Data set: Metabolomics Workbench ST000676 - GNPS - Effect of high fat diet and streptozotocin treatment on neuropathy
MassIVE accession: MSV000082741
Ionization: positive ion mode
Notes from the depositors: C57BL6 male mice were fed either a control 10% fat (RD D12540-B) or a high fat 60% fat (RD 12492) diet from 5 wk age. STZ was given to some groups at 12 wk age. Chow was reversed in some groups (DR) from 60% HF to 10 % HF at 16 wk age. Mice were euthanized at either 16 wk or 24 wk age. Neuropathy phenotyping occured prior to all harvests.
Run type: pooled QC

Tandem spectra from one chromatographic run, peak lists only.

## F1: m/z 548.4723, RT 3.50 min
- 119.0840 180
- 133.0640 41
- 251.2009 54
- 263.1285 74
- 397.1991 104
- 411.1833 55
- 531.2737 999
- 531.4420 142

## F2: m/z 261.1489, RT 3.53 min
- 54.9912 78
- 98.9750 999
- 99.9793 193
- 140.0096 42
- 158.9960 513
- 159.9942 178
- 160.0451 356
- 180.9762 95
- 200.0709 50
- 201.0653 100
- 244.1699 110

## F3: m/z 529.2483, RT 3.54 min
- 113.0958 156
- 139.0826 7
- 139.1199 34
- 210.9893 11
- 223.0454 11
- 251.1720 9
- 335.1703 7
- 391.4028 26
- 400.1548 19
- 409.4132 11
- 413.2726 49
- 417.1609 139
- 422.8976 19
- 466.8869 20
- 467.1843 12
- 469.2320 8
- 469.2870 91
- 469.3617 26
- 494.4054 33
- 511.4008 17
- 511.4423 8
- 529.2556 999

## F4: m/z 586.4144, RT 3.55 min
- 119.0852 170
- 273.2577 44
- 435.3206 51
- 569.3148 44
- 569.3831 999
- 586.4202 495

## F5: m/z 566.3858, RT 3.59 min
- 119.0838 352
- 133.0637 41
- 415.2670 41
- 429.2648 105
- 485.4390 44
- 506.2846 45
- 513.4345 63
- 531.3780 105
- 531.4376 64
- 548.3801 369
- 549.3567 999
- 549.4484 83
- 549.4681 154
- 566.3869 933

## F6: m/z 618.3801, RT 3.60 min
- 59.0652 7
- 88.0774 6
- 88.1125 137
- 119.0855 7
- 338.2303 8
- 340.3391 44
- 397.1989 12
- 455.3482 7
- 516.9809 6
- 531.2755 6
- 544.1555 8
- 556.2374 6
- 559.1555 8
- 559.1771 14
- 583.4478 8
- 600.5099 8
- 601.3774 25
- 618.3788 999

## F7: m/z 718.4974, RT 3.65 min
- 184.0728 116
- 616.1750 668
- 617.1872 31
- 718.5035 999

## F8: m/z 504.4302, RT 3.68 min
- 149.0221 80
- 165.0904 53
- 391.2864 106
- 428.3658 999
- 446.3761 488
- 504.4305 595

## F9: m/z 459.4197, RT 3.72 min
- 59.0616 446
- 69.0456 633
- 88.1136 139
- 301.1395 999
- 391.3006 125
- 391.3263 42
- 403.2242 71
- 442.3228 89
- 459.4170 518

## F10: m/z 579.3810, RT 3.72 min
- 301.1414 999
- 561.4885 92
- 579.3826 58

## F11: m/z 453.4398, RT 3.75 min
- 59.0614 245
- 352.2623 77
- 413.2702 999
- 417.3621 49
- 418.3811 229
- 435.4063 95
- 436.3722 100
- 436.3984 164
- 453.4409 699

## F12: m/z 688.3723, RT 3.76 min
- 105.0712 52
- 149.0218 179
- 150.0241 100
- 151.0278 38
- 167.0331 68
- 206.0901 65
- 279.1586 178
- 280.1615 166
- 281.1628 81
- 285.1666 69
- 391.2835 342
- 392.2849 464
- 393.2889 363
- 411.2012 94
- 431.2254 267
- 483.1886 37
- 511.2436 43
- 549.2626 42
- 549.2838 53
- 551.2872 536
- 671.3471 623
- 688.3691 999

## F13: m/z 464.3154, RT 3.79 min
- 74.0979 734
- 88.1148 46
- 165.0907 196
- 181.0242 113
- 423.3231 335
- 429.3679 120
- 447.2903 999
- 447.3695 106

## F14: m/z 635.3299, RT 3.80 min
- 163.1113 19
- 219.1776 41
- 223.0540 18
- 241.1956 13
- 271.2005 13
- 279.1166 11
- 361.0974 43
- 411.0753 16
- 417.1533 9
- 467.1439 76
- 523.2010 177
- 579.2599 217
- 635.3242 999

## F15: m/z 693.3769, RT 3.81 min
- 59.0627 20
- 301.1438 44
- 302.1450 53
- 303.1467 35
- 413.2668 100
- 414.2704 184
- 415.2724 169
- 633.2744 9
- 633.4296 8
- 693.3809 999

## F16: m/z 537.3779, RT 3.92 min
- 59.0614 69
- 129.0552 112
- 147.0662 84
- 239.2354 99
- 281.0528 64
- 385.2949 781
- 403.3041 999
- 477.3293 57
- 477.3557 42
- 501.4652 47
- 502.4161 69
- 519.3600 92
- 520.4501 81
- 537.3809 898

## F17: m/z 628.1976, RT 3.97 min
- 207.0312 48
- 223.0621 239
- 266.9987 144
- 281.0496 157
- 297.0811 81
- 341.0173 154
- 355.0697 807
- 371.1010 999
- 429.0880 148
- 445.1189 300
- 593.1588 84
- 611.1693 64
- 628.1938 859

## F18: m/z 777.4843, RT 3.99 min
- 163.1106 36
- 179.1054 84
- 184.0722 28
- 217.1574 53
- 219.1739 380
- 306.1051 18
- 468.2126 49
- 524.2748 181
- 592.2678 70
- 616.1837 26
- 630.3186 55
- 648.3281 420
- 686.3823 71
- 704.3925 222
- 717.3948 31
- 742.4342 68
- 742.4695 17
- 759.4671 29
- 759.5394 28
- 759.5627 58
- 759.5886 24
- 777.4832 999

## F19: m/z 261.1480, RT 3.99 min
- 98.9741 999
- 98.9858 167
- 99.9801 418
- 142.0833 199
- 149.0286 204
- 158.9972 739
- 159.0293 563
- 159.9963 141
- 201.0617 593
- 261.1519 270

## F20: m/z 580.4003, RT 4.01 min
- 119.0843 257
- 184.0720 124
- 301.1422 869
- 302.1450 999
- 429.3061 60
- 562.4850 132
- 563.3742 892
- 563.5655 47

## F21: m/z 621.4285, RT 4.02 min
- 59.0618 39
- 184.0665 7
- 184.0746 6
- 230.2445 6
- 231.0741 15
- 341.2155 22
- 343.2205 46
- 413.2689 40
- 453.8814 8
- 526.2413 20
- 535.2610 9
- 559.1650 7
- 561.3582 9
- 586.4108 10
- 603.4297 29
- 604.4934 7
- 604.5212 7
- 621.4302 999

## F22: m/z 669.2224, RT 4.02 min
- 59.0615 140
- 219.1735 679
- 279.0956 143
- 413.2640 69
- 540.3015 41
- 596.3713 134
- 596.4006 56
- 607.1597 63
- 669.2253 999

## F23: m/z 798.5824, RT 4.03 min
- 149.0224 167
- 167.0324 61
- 184.0723 106
- 279.1576 80
- 391.2838 999
- 408.3102 44
- 780.5546 623

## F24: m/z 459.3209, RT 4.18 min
- 69.0458 687
- 88.1111 118
- 89.1160 41
- 128.9462 47
- 149.0224 59
- 227.1324 31
- 301.1462 713
- 396.9543 52
- 397.0597 31
- 442.3203 91
- 442.3320 33
- 442.3943 36
- 459.3211 999

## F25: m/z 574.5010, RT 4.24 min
- 149.0225 429
- 205.0852 334
- 279.1589 999
- 296.1851 40
- 401.4153 51
- 419.4261 170
- 437.4357 430
- 465.4308 211
- 521.4528 75
- 539.4632 191
- 557.4701 626
- 574.4948 403

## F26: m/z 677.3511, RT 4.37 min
- 59.0626 86
- 579.5407 63
- 616.1746 55
- 617.1805 560
- 617.4365 70
- 677.3519 999

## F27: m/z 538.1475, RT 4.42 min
- 207.0305 347
- 223.0627 999
- 281.0511 742
- 297.0805 140
- 299.0609 181
- 397.3696 138
- 503.1111 90
- 520.3699 70
- 521.1208 453
- 538.1449 440

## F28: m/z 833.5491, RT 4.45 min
- 184.0685 17
- 219.1759 60
- 362.1699 19
- 468.2166 17
- 486.2118 16
- 524.2572 15
- 542.2876 37
- 686.3944 70
- 704.3905 138
- 757.5438 23
- 757.5706 26
- 760.4517 85
- 773.4439 22
- 773.5468 17
- 773.5684 15
- 775.5612 18
- 775.5877 21
- 798.5187 20
- 815.5817 23
- 816.5210 133
- 816.5710 21
- 833.5473 999

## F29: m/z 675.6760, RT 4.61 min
- 184.0729 495
- 185.0765 171
- 186.0792 67
- 321.3141 83
- 338.3429 999
- 397.3004 73
- 616.1789 617
- 657.5287 48
- 675.6792 586

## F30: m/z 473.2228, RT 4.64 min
- 147.0204 178
- 147.1175 40
- 165.0309 81
- 210.9923 58
- 229.0030 82
- 305.0356 89
- 361.0982 204
- 417.1604 999
- 473.2234 437

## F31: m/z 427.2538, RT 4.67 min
- 88.1123 20
- 105.0280 7
- 162.9717 8
- 164.9846 105
- 165.0884 7
- 177.0881 7
- 179.0007 154
- 180.9766 22
- 192.9788 13
- 195.0002 24
- 219.0324 12
- 247.0632 102
- 261.0826 35
- 263.0593 29
- 329.1367 10
- 329.1536 14
- 344.9801 18
- 383.1843 10
- 409.2849 8
- 409.3549 27
- 410.4007 16
- 427.2515 999

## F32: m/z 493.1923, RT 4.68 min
- 102.1266 163
- 103.0879 29
- 103.1330 30
- 147.1128 23
- 149.0280 21
- 159.0799 54
- 195.0589 21
- 223.0514 235
- 225.0646 20
- 241.0574 27
- 279.1120 27
- 287.0206 31
- 305.0343 30
- 335.1790 24
- 363.1843 19
- 381.0621 23
- 391.2906 22
- 392.2925 22
- 433.1406 48
- 437.1267 19
- 476.3471 28
- 493.1895 999

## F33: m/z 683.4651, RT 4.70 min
- 510.1863 74
- 511.1911 129
- 566.2567 61
- 567.2579 163
- 622.3152 157
- 623.3181 999
- 624.4368 83
- 643.2900 79

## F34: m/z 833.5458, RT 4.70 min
- 184.0780 57
- 212.1774 25
- 213.1288 28
- 219.1750 78
- 279.1115 28
- 417.1625 513
- 418.1589 33
- 498.2184 28
- 592.2595 61
- 592.2812 31
- 643.2933 59
- 644.2943 70
- 647.3133 24
- 648.3392 38
- 704.3974 25
- 704.4249 31
- 760.4545 126
- 770.5106 104
- 798.5002 66
- 815.5781 73
- 816.5109 49
- 833.5431 999

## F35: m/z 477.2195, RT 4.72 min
- 215.1420 84
- 223.0511 142
- 271.2054 166
- 279.1137 246
- 305.0332 127
- 335.1773 501
- 361.0974 354
- 417.1607 999
- 477.2202 73

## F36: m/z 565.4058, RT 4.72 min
- 223.0519 189
- 271.2060 63
- 279.1137 143
- 335.1776 90
- 397.0607 57
- 453.1234 263
- 509.1854 999

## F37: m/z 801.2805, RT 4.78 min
- 184.0728 194
- 643.2902 330
- 783.5740 999
- 801.2851 443

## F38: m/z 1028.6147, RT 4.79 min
- 565.2501 71
- 621.3135 999
- 638.3391 520
- 1028.6207 215

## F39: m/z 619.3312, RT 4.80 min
- 265.0971 83
- 339.2499 999
- 509.1905 689
- 601.4983 374
- 602.4445 208

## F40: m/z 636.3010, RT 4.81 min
- 219.1721 43
- 337.1598 126
- 565.2460 98
- 601.4255 67
- 619.2960 999
- 619.4589 41
- 621.3105 441
- 621.3481 85

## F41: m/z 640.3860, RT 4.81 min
- 336.1816 45
- 454.1273 50
- 455.1303 63
- 510.1899 153
- 511.1926 242
- 566.2524 83
- 567.2554 273
- 622.3162 61
- 623.3171 999

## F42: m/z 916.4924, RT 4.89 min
- 509.1869 43
- 565.2499 73
- 621.3115 999
- 638.3381 462
- 916.5039 154

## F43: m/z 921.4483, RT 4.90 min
- 301.1408 220
- 643.2945 999
- 921.4491 854

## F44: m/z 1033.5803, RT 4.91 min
- 413.2664 409
- 643.2934 585
- 1033.5735 999

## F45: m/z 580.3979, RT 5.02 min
- 177.0897 55
- 301.1416 920
- 302.1457 999
- 413.3061 90
- 429.2979 85
- 527.4793 164
- 545.4960 420
- 563.3691 55
- 563.4879 74
- 563.5085 83
- 580.3975 199

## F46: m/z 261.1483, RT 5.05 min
- 55.0158 179
- 98.9758 999
- 99.9760 271
- 140.0089 286
- 158.9963 478
- 159.0446 228
- 159.9952 76
- 160.0086 534
- 160.0456 305
- 226.1465 363
- 226.1868 363
- 244.1194 189
- 244.1690 94
- 261.1458 146

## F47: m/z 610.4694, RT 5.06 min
- 165.0883 230
- 355.0752 74
- 431.3868 999
- 550.3164 102
- 557.4984 58
- 593.4105 47
- 593.4686 50
- 610.4734 643

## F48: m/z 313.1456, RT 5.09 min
- 83.0852 56
- 91.0555 663
- 149.0215 999
- 205.0857 486
- 212.0939 60
- 239.0737 79
- 269.0297 67
- 295.2189 47
- 313.1470 531

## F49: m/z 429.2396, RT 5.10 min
- 59.0613 9
- 137.0986 31
- 149.0991 14
- 165.0891 181
- 179.1015 10
- 383.3377 7
- 429.2426 999

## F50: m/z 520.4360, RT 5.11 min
- 88.0781 50
- 88.1116 606
- 95.0836 34
- 102.1289 36
- 121.1077 39
- 129.1014 90
- 130.1543 80
- 133.0813 81
- 184.0779 66
- 221.1420 26
- 369.3429 34
- 438.3707 37
- 447.2703 56
- 503.3197 414
- 520.4379 999

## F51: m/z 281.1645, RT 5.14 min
- 121.0290 41
- 122.0319 47
- 149.0228 566
- 150.0256 780
- 151.0277 999
- 205.0862 47
- 206.0900 80
- 207.0904 201
- 281.1651 236

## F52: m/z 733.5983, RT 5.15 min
- 184.0725 253
- 675.5450 999
- 733.5997 187

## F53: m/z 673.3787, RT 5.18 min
- 69.0455 383
- 120.0890 378
- 165.0906 296
- 184.0686 602
- 279.1516 577
- 301.1369 999
- 521.3652 263
- 638.4901 873
- 656.4445 295
- 656.4644 885
- 656.5259 885

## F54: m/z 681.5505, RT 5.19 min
- 59.0638 13
- 468.4849 9
- 492.4730 14
- 498.4865 83
- 509.1926 21
- 565.2310 9
- 621.3132 155
- 622.3269 11
- 622.4801 203
- 639.3214 24
- 664.4625 10
- 681.5529 999

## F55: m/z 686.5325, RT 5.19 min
- 149.0236 251
- 167.0338 69
- 184.0730 177
- 205.0851 69
- 279.1590 380
- 391.2856 999
- 408.3136 49
- 514.4657 101
- 638.4581 174
- 645.2955 42
- 675.5474 568
- 676.5402 64
- 686.5320 170

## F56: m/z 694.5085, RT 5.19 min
- 579.5363 999

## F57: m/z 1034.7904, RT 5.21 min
- 413.2773 327
- 414.2662 73
- 414.2802 376
- 514.4402 42
- 638.4368 70
- 638.4666 101
- 643.2766 106
- 643.3008 588
- 644.2845 355
- 644.3093 434
- 644.3530 62
- 697.5278 999
- 697.5795 49
- 698.5137 162
- 698.5435 49
- 895.2122 119
- 1034.7870 470

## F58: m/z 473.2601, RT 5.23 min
- 59.0620 999
- 71.0883 59
- 117.0122 42
- 147.0232 57
- 147.1144 71
- 195.0697 65
- 197.1167 66
- 264.2668 76
- 281.2469 98
- 282.2574 98
- 300.2594 68
- 301.1429 68
- 339.2831 65
- 361.0982 222
- 361.1866 44
- 413.2671 325
- 414.2733 619
- 417.1513 856
- 417.1714 589
- 438.3575 73
- 456.4142 208

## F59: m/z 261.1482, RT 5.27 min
- 98.9730 902
- 99.9797 999
- 139.9982 514
- 141.0095 206
- 158.9963 438
- 159.9998 220
- 160.0298 330
- 184.0996 943
- 220.0599 193
- 244.1163 407

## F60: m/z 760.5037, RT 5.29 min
- 184.0726 203
- 701.5616 96
- 702.5656 999
